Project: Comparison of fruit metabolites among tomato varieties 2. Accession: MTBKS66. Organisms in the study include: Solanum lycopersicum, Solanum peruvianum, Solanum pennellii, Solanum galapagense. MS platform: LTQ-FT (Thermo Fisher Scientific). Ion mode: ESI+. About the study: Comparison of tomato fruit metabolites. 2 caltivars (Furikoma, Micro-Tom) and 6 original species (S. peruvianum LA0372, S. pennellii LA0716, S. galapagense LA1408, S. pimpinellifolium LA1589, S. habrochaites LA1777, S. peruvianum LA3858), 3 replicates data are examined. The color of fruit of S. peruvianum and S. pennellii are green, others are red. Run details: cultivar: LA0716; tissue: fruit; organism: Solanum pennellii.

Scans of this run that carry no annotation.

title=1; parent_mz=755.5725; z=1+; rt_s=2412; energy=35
M/Z,Height
553.4061,100
716.1999,52
617.0270,52
689.7455,47
719.6224,35
504.2982,33
713.0857,31
532.4550,30
737.4991,30
671.9850,25
489.3039,23
477.3493,19
739.5568,17
476.7435,16
663.3165,15
556.3983,15
573.6155,14
514.4783,13
740.5231,11
718.3744,11
307.7111,10
363.1100,7
711.3785,7
451.3827,7
END

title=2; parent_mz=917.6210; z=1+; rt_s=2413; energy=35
M/Z,Height
821.4752,100
665.3316,56
859.5245,52
760.6048,42
827.0414,42
599.0615,41
823.4674,33
688.5693,27
684.4167,27
661.3975,25
801.4357,24
829.1059,21
585.0601,19
604.1589,18
575.3943,18
737.4587,18
511.4025,16
702.3312,16
618.2104,14
495.1365,14
694.5947,11
639.3911,11
755.5089,10
607.2333,10
348.3719,9
653.3630,9
278.2628,8
638.3224,7
897.3218,7
783.1437,6
526.5554,6
554.1508,4
END

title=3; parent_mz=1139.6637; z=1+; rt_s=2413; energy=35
M/Z,Height
1081.5405,100
1121.6299,39
1010.4645,4
1111.5959,3
1082.6262,3
1053.5117,3
END

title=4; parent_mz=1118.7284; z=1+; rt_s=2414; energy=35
M/Z,Height
743.4342,100
744.1273,69
774.5272,63
379.2233,39
1074.7249,29
946.7633,17
610.3855,16
809.3467,14
END

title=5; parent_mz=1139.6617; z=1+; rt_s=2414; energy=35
M/Z,Height
1081.4963,100
1121.5725,41
1010.5081,4
1082.6055,3
1053.4718,3
1111.6627,3
END

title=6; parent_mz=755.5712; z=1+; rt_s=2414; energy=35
M/Z,Height
597.3764,100
643.5838,77
737.3525,75
735.3635,44
245.1675,41
675.4181,38
350.2918,34
670.7941,32
608.0142,32
255.9500,28
572.2029,28
499.4515,22
563.3210,18
609.5594,16
505.5842,16
560.9128,16
327.1480,14
441.4830,12
565.5643,12
430.2027,11
642.3120,10
708.9688,10
485.3056,9
319.3582,6
711.6232,5
END

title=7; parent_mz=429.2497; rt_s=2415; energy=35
M/Z,Height
341.2079,100
196.9440,91
285.1707,68
127.1596,48
383.2069,22
131.0499,16
322.9676,10
411.3560,10
215.1273,8
410.7517,8
393.0987,7
267.0544,7
369.4062,7
253.2777,6
412.1255,5
385.3893,4
319.0934,3
165.1975,3
345.0397,3
347.8667,3
341.8185,3
149.0905,3
373.3596,2
339.3788,2
152.1245,2
298.9797,2
420.2784,2
END

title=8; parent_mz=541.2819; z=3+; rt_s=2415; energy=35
M/Z,Height
736.2555,100
736.8909,58
491.3076,17
509.6588,13
525.5679,10
680.0486,7
497.7072,5
626.2004,3
582.6368,3
481.7902,2
498.3531,2
END

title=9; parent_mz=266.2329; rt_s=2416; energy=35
M/Z,Height
237.9435,100
201.9508,59
248.9349,28
165.9930,15
174.0573,8
167.0523,7
238.8885,3
230.0747,3
137.8746,3
223.1006,3
202.9684,2
END

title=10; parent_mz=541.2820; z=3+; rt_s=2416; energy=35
M/Z,Height
736.5188,100
491.3615,13
509.6027,7
525.6392,5
737.4119,5
679.9782,4
497.9186,3
END

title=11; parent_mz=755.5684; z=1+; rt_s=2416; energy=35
M/Z,Height
553.8641,100
737.3439,70
609.4238,49
316.2228,46
720.7625,30
529.7327,28
727.2140,26
495.3339,24
657.5273,20
643.6165,19
323.1011,16
681.8260,15
235.9899,14
583.3573,14
572.1502,13
650.1787,13
655.3610,12
391.2865,11
649.0789,9
552.0692,8
567.3912,8
528.2261,8
405.2325,8
693.1171,7
695.4692,6
463.0352,5
END

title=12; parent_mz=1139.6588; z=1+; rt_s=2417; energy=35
M/Z,Height
1081.5425,100
1121.5792,36
1010.4943,4
1082.6206,4
1111.5857,3
1053.5076,3
END

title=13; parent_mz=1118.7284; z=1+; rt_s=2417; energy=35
M/Z,Height
951.1230,100
645.2020,92
740.7838,57
1075.6621,54
912.9376,28
609.1498,27
END

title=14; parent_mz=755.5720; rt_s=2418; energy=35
M/Z,Height
737.4221,100
478.9439,62
498.9459,55
745.7925,54
582.4732,48
608.3884,46
443.2821,45
669.3158,33
587.4423,33
651.3491,32
565.3820,30
462.2642,30
456.9650,28
542.4800,24
575.4187,24
738.4545,23
263.1235,22
454.2241,20
445.3492,18
739.8195,16
626.6299,14
714.2288,12
222.0717,11
525.3416,10
510.2974,8
END

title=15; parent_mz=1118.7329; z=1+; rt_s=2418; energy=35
M/Z,Height
750.5222,100
743.2795,75
1100.3473,62
886.4103,61
918.6506,60
1058.2871,60
932.2528,48
630.2531,48
741.3756,41
540.7037,38
END

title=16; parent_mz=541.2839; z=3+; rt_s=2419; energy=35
M/Z,Height
736.5370,100
491.3556,12
509.7037,9
525.5916,6
680.1333,5
497.8271,4
737.5003,2
582.7592,2
END

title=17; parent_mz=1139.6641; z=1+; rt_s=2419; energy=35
M/Z,Height
1081.5442,100
1121.5812,38
1010.6377,4
1082.5092,3
1053.6338,3
1111.6061,2
END

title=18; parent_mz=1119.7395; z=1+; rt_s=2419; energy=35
M/Z,Height
934.6310,100
430.2063,96
585.4675,92
1091.2869,88
837.2522,87
827.9187,51
1083.6194,44
960.3654,42
502.7095,33
642.1464,29
END

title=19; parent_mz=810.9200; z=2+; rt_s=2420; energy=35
M/Z,Height
736.5305,100
679.7885,31
680.4435,28
788.0732,21
1164.5018,17
722.6425,12
665.7619,10
1165.5049,9
666.4397,9
737.3893,9
1065.4650,7
1221.5247,7
793.1180,6
1222.5101,5
1066.4487,4
793.9791,4
994.4854,4
456.3159,3
727.6309,3
308.1756,3
788.9680,2
END

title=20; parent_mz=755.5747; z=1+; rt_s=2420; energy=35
M/Z,Height
739.3934,100
674.5273,86
472.1094,54
441.4807,52
582.5247,47
349.3099,39
737.3326,36
439.3265,33
719.1665,32
517.5513,30
388.4596,29
711.5244,27
614.5464,27
331.2927,26
712.1340,24
348.4092,22
738.7392,18
651.8674,16
657.3819,13
476.2871,10
723.6478,9
END

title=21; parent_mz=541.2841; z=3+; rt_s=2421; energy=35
M/Z,Height
736.2571,100
736.9017,68
491.3972,19
509.6729,15
525.8146,9
679.8187,6
497.9402,5
582.6558,3
482.0370,3
680.4954,3
626.3622,2
456.2836,2
453.5583,2
END

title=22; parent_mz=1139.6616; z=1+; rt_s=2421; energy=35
M/Z,Height
1081.5780,100
1121.6146,38
1010.4871,4
1111.5613,3
1053.6062,3
1082.6262,3
END

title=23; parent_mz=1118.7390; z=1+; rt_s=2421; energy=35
M/Z,Height
1031.3955,100
610.2180,48
457.2276,42
620.6275,31
609.2041,21
918.4264,21
962.4794,20
508.1556,17
END

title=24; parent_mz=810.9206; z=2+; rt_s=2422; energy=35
M/Z,Height
736.5922,100
680.0275,46
788.0989,18
1164.5121,15
666.0665,11
722.5652,11
1165.5151,9
1065.4575,7
737.3942,7
1221.5773,5
680.9120,5
793.2336,5
727.6008,5
1222.5479,4
994.4075,4
794.0623,3
1066.4719,3
788.9624,3
995.4616,2
308.1069,2
666.8531,2
723.5129,2
END

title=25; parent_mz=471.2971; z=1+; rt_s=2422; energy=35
M/Z,Height
196.9482,100
369.1291,95
299.1760,74
383.1792,40
280.9635,16
350.9336,11
215.0930,8
211.0408,6
263.2272,4
330.6779,4
154.9952,3
452.8741,3
342.3706,2
END

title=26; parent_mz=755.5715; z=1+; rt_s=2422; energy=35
M/Z,Height
529.0005,100
648.1213,83
679.2437,76
693.3273,69
556.6511,66
591.5134,64
642.5355,57
567.2274,56
484.1187,52
641.3142,47
499.4742,42
495.1945,41
450.7565,37
737.4106,36
740.4363,36
553.0552,29
306.2106,27
514.5783,27
395.0810,22
608.4349,22
583.2551,20
423.2056,18
697.3615,18
544.7181,17
738.5535,17
370.1947,16
657.3953,15
335.3517,15
279.3107,12
END

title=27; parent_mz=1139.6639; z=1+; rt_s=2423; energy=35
M/Z,Height
1081.5283,100
1121.5820,41
1082.5066,5
1010.5836,4
1111.6377,4
1053.5833,3
END

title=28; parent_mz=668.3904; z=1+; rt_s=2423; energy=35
M/Z,Height
470.9684,100
489.0309,26
488.3790,25
298.9823,6
475.2736,5
469.7919,3
369.1443,2
350.7993,2
313.2086,2
END

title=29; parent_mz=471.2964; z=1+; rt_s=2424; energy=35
M/Z,Height
369.1748,100
197.0202,87
299.1086,62
383.2704,30
351.0046,15
280.9766,11
215.1152,10
211.0494,6
155.0052,4
462.2701,3
342.9046,2
END

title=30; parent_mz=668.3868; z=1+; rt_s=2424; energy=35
M/Z,Height
471.0056,100
488.7053,36
487.9312,8
470.2880,7
475.3226,7
299.2382,6
650.4868,6
369.3614,5
246.9929,2
END

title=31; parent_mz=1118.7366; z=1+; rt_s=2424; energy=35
M/Z,Height
480.1811,100
496.2852,53
1060.3385,40
1068.4290,40
610.5095,40
743.0233,16
609.3593,14
924.3229,11
END

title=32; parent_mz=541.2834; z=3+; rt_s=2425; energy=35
M/Z,Height
736.5266,100
491.3465,12
509.7608,9
525.6548,9
680.0845,5
497.7049,3
737.5366,2
END

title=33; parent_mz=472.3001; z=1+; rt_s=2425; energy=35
M/Z,Height
370.2023,100
196.9840,90
300.0905,67
384.2111,60
198.0320,59
299.1097,56
369.3743,37
351.9902,20
383.2547,14
280.9513,12
462.8239,10
282.0683,9
215.0621,7
350.9671,7
155.1581,6
264.3237,4
412.4160,3
215.9585,3
212.2393,3
211.0733,2
426.1381,2
END

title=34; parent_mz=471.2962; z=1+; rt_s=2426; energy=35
M/Z,Height
369.2170,100
197.0829,90
299.1124,87
383.2480,46
351.0766,13
215.1018,9
281.2386,8
211.1097,6
155.1996,4
137.1203,4
END

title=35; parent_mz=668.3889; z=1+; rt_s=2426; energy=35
M/Z,Height
471.1873,100
488.6600,40
470.5757,25
487.7810,9
299.0744,4
369.2084,3
475.2342,3
247.1537,2
650.3824,2
END

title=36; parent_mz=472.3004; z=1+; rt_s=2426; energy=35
M/Z,Height
370.3056,100
196.9951,80
300.2073,76
369.3973,54
198.0297,51
299.1607,51
384.2211,50
352.0044,17
383.3664,15
281.9517,12
210.9623,11
281.1786,11
216.0320,8
212.1212,7
215.0648,7
351.1927,6
331.2943,4
343.6643,3
332.3775,3
156.1436,3
454.2881,3
412.3085,3
462.2155,2
153.0127,2
327.9641,2
END

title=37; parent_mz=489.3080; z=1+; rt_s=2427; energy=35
M/Z,Height
471.4286,100
480.7379,63
408.7445,37
360.1333,37
323.3386,34
361.2040,33
407.8326,31
451.9977,31
469.1124,30
445.4158,28
457.3411,24
246.9518,22
236.9541,22
462.2501,18
472.2078,16
319.2884,15
474.1966,13
180.8532,12
240.1824,11
440.6864,9
219.0681,9
402.8621,9
209.0622,9
211.2269,8
336.1292,8
332.0078,8
382.8647,7
431.3510,7
245.0051,7
347.3297,6
355.1424,6
327.0173,6
307.1740,6
405.1822,5
282.3529,5
442.8670,5
END

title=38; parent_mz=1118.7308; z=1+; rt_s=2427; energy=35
M/Z,Height
1086.4980,100
610.3314,89
501.9702,74
1059.2771,57
1083.1125,41
1100.6714,38
1029.6549,27
404.4827,24
429.3219,22
1006.6306,20
END

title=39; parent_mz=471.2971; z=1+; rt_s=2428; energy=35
M/Z,Height
197.0203,100
369.1359,95
299.0637,73
383.1303,32
350.7865,14
281.0943,13
215.1325,8
210.9936,5
END

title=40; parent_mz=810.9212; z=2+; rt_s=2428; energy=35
M/Z,Height
736.3588,100
737.0231,76
679.8932,48
680.5392,36
788.1169,30
1164.5039,25
665.9968,21
722.5680,16
1165.5488,12
793.2163,12
1221.5234,11
1065.4569,9
994.3974,7
727.6886,7
794.0637,6
1222.5305,5
801.5381,4
439.0540,4
1066.4922,4
308.2343,4
723.3473,4
789.0203,3
1166.5540,3
666.9710,2
END
